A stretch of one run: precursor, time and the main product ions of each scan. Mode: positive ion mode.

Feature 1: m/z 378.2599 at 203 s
109.1021 [6.7]
181.1207 [2.5]
199.1331 [100.0]
200.1348 [10.2]
318.2272 [32.4]
319.2270 [5.5]

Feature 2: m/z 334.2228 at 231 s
97.1028 [3.9]
107.0862 [4.1]
109.1016 [3.0]
125.0980 [8.3]
135.0804 [2.0]
197.1188 [2.7]
199.1337 [11.0]
215.1283 [100.0]
216.1319 [10.5]
217.1397 [7.0]
334.2238 [7.2]

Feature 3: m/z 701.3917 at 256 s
701.3923 [100.0]

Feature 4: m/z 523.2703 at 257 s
523.2705 [100.0]

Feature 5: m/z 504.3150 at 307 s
215.1287 [100.0]
216.1306 [18.2]
217.1322 [4.0]
504.3197 [15.2]

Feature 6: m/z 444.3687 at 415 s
95.0880 [4.8]
99.0452 [16.0]
105.0716 [5.2]
109.1015 [8.2]
123.1170 [6.9]
131.0843 [4.1]
133.1024 [7.0]
147.1181 [5.5]
161.1310 [7.7]
165.1275 [4.0]
211.1714 [4.6]
245.2256 [12.7]
246.2272 [4.1]
263.2361 [22.4]
307.2625 [100.0]
308.2657 [28.4]
309.2682 [3.8]
323.2593 [10.5]
325.2743 [17.4]
326.2731 [6.5]
399.1694 [7.6]
444.3673 [55.8]

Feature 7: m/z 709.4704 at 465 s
709.4686 [100.0]

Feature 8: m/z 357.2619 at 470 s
130.0509 [2.4]
148.0616 [1.7]
282.2781 [2.4]
283.2765 [1.7]
296.2926 [11.6]
297.2976 [1.9]
357.2616 [100.0]

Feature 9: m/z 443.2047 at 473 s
142.9402 [13.9]
363.2466 [6.0]
419.1846 [3.2]
437.1820 [3.4]
443.2043 [100.0]

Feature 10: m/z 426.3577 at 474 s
95.0871 [2.1]
109.1031 [2.6]
119.0853 [2.8]
137.1321 [2.4]
149.1329 [2.2]
307.2631 [100.0]
308.2670 [23.1]
309.2694 [5.8]
426.3564 [15.6]

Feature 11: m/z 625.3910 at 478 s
625.3910 [100.0]

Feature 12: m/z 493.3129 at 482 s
171.0606 [3.7]
383.1593 [6.5]
419.1767 [11.2]
493.3131 [100.0]

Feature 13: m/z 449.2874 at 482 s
171.0677 [4.7]
403.1957 [4.1]
419.1714 [10.7]
449.2869 [100.0]

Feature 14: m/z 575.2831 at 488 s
149.0240 [4.3]
455.3295 [16.4]
495.3344 [5.7]
575.2825 [100.0]

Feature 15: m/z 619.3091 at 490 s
499.3566 [5.2]
500.3686 [4.0]
617.3700 [3.3]
619.3088 [100.0]

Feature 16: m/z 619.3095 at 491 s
499.3597 [10.0]
500.3628 [4.3]
539.3535 [5.0]
617.3679 [1.7]
619.3088 [100.0]

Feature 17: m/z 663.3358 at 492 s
543.3871 [5.9]
544.3902 [2.3]
545.4010 [1.0]
563.3984 [1.1]
583.3687 [1.0]
660.4052 [2.0]
661.3983 [1.6]
663.3361 [100.0]

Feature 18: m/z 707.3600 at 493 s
587.4084 [3.4]
588.4153 [1.5]
605.4205 [1.9]
606.4131 [2.5]
607.4224 [1.6]
705.4170 [1.6]
707.3602 [100.0]

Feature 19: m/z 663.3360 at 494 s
133.0845 [1.3]
543.3858 [6.8]
544.3876 [3.6]
661.3914 [1.7]
663.3364 [100.0]

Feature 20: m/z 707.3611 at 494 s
587.4094 [3.8]
605.4271 [2.7]
606.4345 [1.3]
607.4316 [2.6]
707.3613 [100.0]

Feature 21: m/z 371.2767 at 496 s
106.0883 [1.8]
282.2762 [1.9]
283.2629 [11.7]
309.2777 [2.6]
310.3077 [4.2]
354.3365 [2.3]
371.2769 [100.0]

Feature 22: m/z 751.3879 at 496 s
631.4278 [3.0]
650.4451 [2.7]
651.4550 [4.2]
751.3868 [100.0]

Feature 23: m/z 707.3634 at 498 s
587.4128 [4.6]
707.3614 [100.0]

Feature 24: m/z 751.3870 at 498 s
631.4304 [5.6]
651.4580 [5.8]
751.3849 [100.0]

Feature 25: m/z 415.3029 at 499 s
114.0956 [3.6]
132.1017 [16.2]
309.2779 [13.3]
310.2849 [5.2]
415.3023 [100.0]

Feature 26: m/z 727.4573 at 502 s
641.3469 [3.3]
727.4553 [100.0]

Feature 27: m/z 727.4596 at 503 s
641.3353 [2.2]
727.4588 [100.0]

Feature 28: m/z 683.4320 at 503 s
605.4200 [2.7]
683.4326 [100.0]

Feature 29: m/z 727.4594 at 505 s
727.4597 [100.0]

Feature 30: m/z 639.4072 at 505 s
553.2952 [2.4]
639.4073 [100.0]

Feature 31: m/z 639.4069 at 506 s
553.2961 [2.4]
639.4083 [100.0]

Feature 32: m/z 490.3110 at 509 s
133.0882 [4.0]
144.0758 [6.6]
177.1111 [4.6]
333.1850 [4.6]
419.2051 [4.2]
487.3075 [6.5]
487.3560 [8.2]
488.3032 [4.9]
488.3660 [6.3]
490.3111 [100.0]

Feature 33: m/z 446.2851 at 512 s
177.1121 [8.7]
277.1027 [10.8]
283.2625 [42.7]
284.2679 [15.6]
437.2429 [8.8]
443.3389 [17.2]
446.2850 [100.0]

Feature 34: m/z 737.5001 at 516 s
737.5010 [100.0]

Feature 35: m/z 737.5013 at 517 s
737.5003 [100.0]

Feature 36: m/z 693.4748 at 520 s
693.4755 [100.0]

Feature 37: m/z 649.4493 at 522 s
649.4482 [100.0]

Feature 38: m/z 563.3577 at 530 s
166.0910 [6.0]
177.1121 [3.7]
377.2224 [4.6]
525.2899 [4.7]
560.8513 [3.3]
561.3931 [45.8]
563.3571 [100.0]

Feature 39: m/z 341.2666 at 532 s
341.2658 [100.0]

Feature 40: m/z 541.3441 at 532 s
133.0887 [7.0]
144.0766 [6.3]
166.0902 [3.6]
188.1039 [4.1]
199.1321 [5.8]
215.1277 [25.8]
216.1297 [4.7]
221.1380 [4.7]
283.2644 [21.5]
284.2676 [9.2]
538.3380 [5.1]
538.8420 [3.6]
541.3437 [100.0]

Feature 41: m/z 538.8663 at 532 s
133.0844 [39.2]
144.0770 [45.0]
177.1125 [32.1]
188.1016 [27.6]
215.1250 [100.0]
283.2592 [42.9]
289.1625 [39.4]
377.2029 [25.5]

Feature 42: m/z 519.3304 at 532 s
133.0880 [7.0]
144.0784 [2.1]
177.1138 [3.2]
377.2084 [2.4]
397.1217 [2.4]
516.3074 [2.2]
517.3704 [40.8]
519.3309 [100.0]

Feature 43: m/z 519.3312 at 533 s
133.0869 [6.0]
144.0779 [2.8]
162.9913 [2.3]
166.0895 [6.1]
177.1098 [5.9]
188.1038 [2.3]
221.1386 [2.5]
333.1907 [4.2]
377.2188 [4.4]
451.1615 [2.3]
516.3207 [2.5]
517.3693 [28.4]
519.3312 [100.0]

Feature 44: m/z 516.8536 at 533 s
133.0878 [100.0]
166.0923 [66.8]
177.1120 [97.2]
289.1618 [72.7]
311.2961 [50.6]
312.3021 [62.1]
333.1917 [73.9]
377.2152 [66.4]
430.3918 [43.1]
494.8006 [50.2]

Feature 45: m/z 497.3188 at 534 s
133.0867 [5.0]
144.0751 [4.0]
166.0914 [6.8]
177.1113 [6.9]
333.1920 [4.1]
377.2158 [2.9]
427.2115 [3.4]
494.8204 [3.0]
497.3178 [100.0]

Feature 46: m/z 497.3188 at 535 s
133.0851 [5.7]
144.0764 [3.2]
166.0893 [3.1]
177.1099 [5.9]
333.1861 [5.5]
377.2100 [4.6]
427.2072 [6.3]
494.3141 [3.9]
494.8086 [3.6]
497.3174 [100.0]

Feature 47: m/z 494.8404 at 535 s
133.0862 [100.0]
144.0758 [58.1]
166.0907 [54.0]
177.1136 [77.2]
333.1968 [41.6]
375.1949 [59.7]
377.2163 [52.7]
427.2073 [55.2]
481.2648 [36.5]

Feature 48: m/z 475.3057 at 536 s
133.0860 [3.3]
144.0753 [9.0]
177.1166 [5.7]
221.1422 [3.2]
289.1636 [4.5]
311.2961 [4.8]
333.1902 [6.0]
375.2190 [3.0]
377.2180 [3.5]
413.2907 [3.1]
472.2947 [3.2]
473.3435 [24.5]
475.3039 [100.0]

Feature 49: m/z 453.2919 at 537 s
133.0868 [4.5]
177.1088 [8.4]
333.1894 [5.0]
450.2871 [4.6]
450.7792 [4.5]
451.2847 [4.5]
453.2931 [100.0]

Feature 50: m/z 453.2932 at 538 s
133.0876 [5.5]
177.1133 [6.8]
333.1870 [6.3]
450.7874 [7.1]
453.2910 [100.0]

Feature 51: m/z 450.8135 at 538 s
144.0790 [64.1]
177.1117 [92.9]
277.1007 [51.5]
333.1913 [100.0]
419.2265 [58.2]

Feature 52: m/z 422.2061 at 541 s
111.0093 [6.5]
129.0199 [15.3]
139.0038 [8.2]
185.0809 [7.6]
186.0853 [6.6]
207.0609 [12.7]
259.0470 [5.6]
281.1358 [48.4]
283.0856 [6.8]
309.1309 [10.9]
327.1406 [8.8]
337.1176 [7.9]
365.1936 [100.0]
366.1961 [9.2]
369.1492 [9.1]
383.2014 [10.0]

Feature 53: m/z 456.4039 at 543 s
337.3105 [100.0]
338.3126 [32.9]
339.3163 [5.6]
456.4012 [25.4]

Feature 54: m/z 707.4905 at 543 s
707.4901 [100.0]

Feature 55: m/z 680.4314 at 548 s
133.0865 [4.5]
144.0771 [3.2]
166.0910 [3.3]
177.1105 [6.8]
188.1034 [3.3]
210.1129 [4.8]
333.1857 [2.8]
677.4516 [2.9]
677.9290 [2.8]
678.4515 [3.8]
680.4311 [100.0]

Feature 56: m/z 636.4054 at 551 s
133.0883 [3.8]
144.0776 [5.7]
166.0907 [4.5]
177.1143 [2.8]
188.1041 [3.5]
377.2133 [3.8]
636.4047 [100.0]

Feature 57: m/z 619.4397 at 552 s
615.8963 [2.4]
619.4385 [100.0]

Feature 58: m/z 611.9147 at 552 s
102.0679 [45.1]
131.0699 [25.4]
133.0875 [56.2]
144.0771 [100.0]
166.0893 [39.5]
177.1133 [67.5]
221.1402 [51.4]
239.1587 [28.4]
283.2634 [25.0]
289.1631 [26.0]
333.1870 [74.0]
377.2123 [30.4]
421.2437 [23.9]
535.3085 [22.6]

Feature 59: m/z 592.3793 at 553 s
133.0863 [1.5]
144.0778 [3.2]
166.0913 [1.6]
177.1119 [1.8]
189.0462 [1.4]
199.0947 [1.3]
210.1145 [1.5]
221.1398 [1.8]
289.1646 [1.3]
333.1916 [1.5]
377.2149 [2.4]
421.2467 [1.7]
569.3185 [1.3]
589.3779 [3.0]
590.3826 [1.7]
592.3790 [100.0]

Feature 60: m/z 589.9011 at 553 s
133.0879 [99.0]
144.0782 [100.0]
166.0914 [74.3]
177.1127 [55.9]
188.1046 [56.8]
221.1375 [46.7]
265.1743 [37.5]
333.1877 [52.4]
375.1965 [55.9]
377.2156 [73.6]
399.2686 [37.8]
569.3182 [35.2]

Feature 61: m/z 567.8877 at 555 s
133.0856 [62.3]
144.0764 [50.1]
166.0919 [35.2]
177.1122 [100.0]
178.1214 [25.7]
188.1008 [31.6]
221.1390 [32.0]
289.1655 [22.0]
333.1924 [30.9]
371.2366 [23.1]
377.2155 [36.1]
507.2886 [22.2]
525.2952 [18.3]

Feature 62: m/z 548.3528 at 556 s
133.0865 [1.9]
134.0895 [1.5]
144.0765 [4.2]
166.0926 [3.3]
177.1133 [3.1]
188.1049 [1.3]
221.1385 [1.5]
289.1613 [1.6]
333.1862 [2.4]
377.2158 [1.5]
413.2898 [0.9]
471.3309 [1.1]
515.3494 [1.2]
545.3525 [1.3]
545.3903 [1.0]
545.8422 [1.2]
546.3508 [2.5]
546.4050 [1.8]
548.3538 [100.0]

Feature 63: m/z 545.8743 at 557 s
133.0864 [100.0]
144.0781 [53.3]
166.0902 [32.5]
177.1126 [66.4]
188.1034 [39.5]
221.1424 [40.5]
289.1594 [25.4]
305.1562 [16.7]
333.1887 [85.3]
377.2151 [22.5]
378.2191 [27.5]
419.2353 [16.5]
421.2390 [26.0]
435.2177 [19.5]
457.3140 [25.1]
463.2435 [16.7]
525.2836 [17.6]

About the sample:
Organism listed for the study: Homo sapiens
Mass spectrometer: maXis
Material: child mattress dust
Health: no asthma
Title: Mattress Dust
Tags: asthma
MassIVE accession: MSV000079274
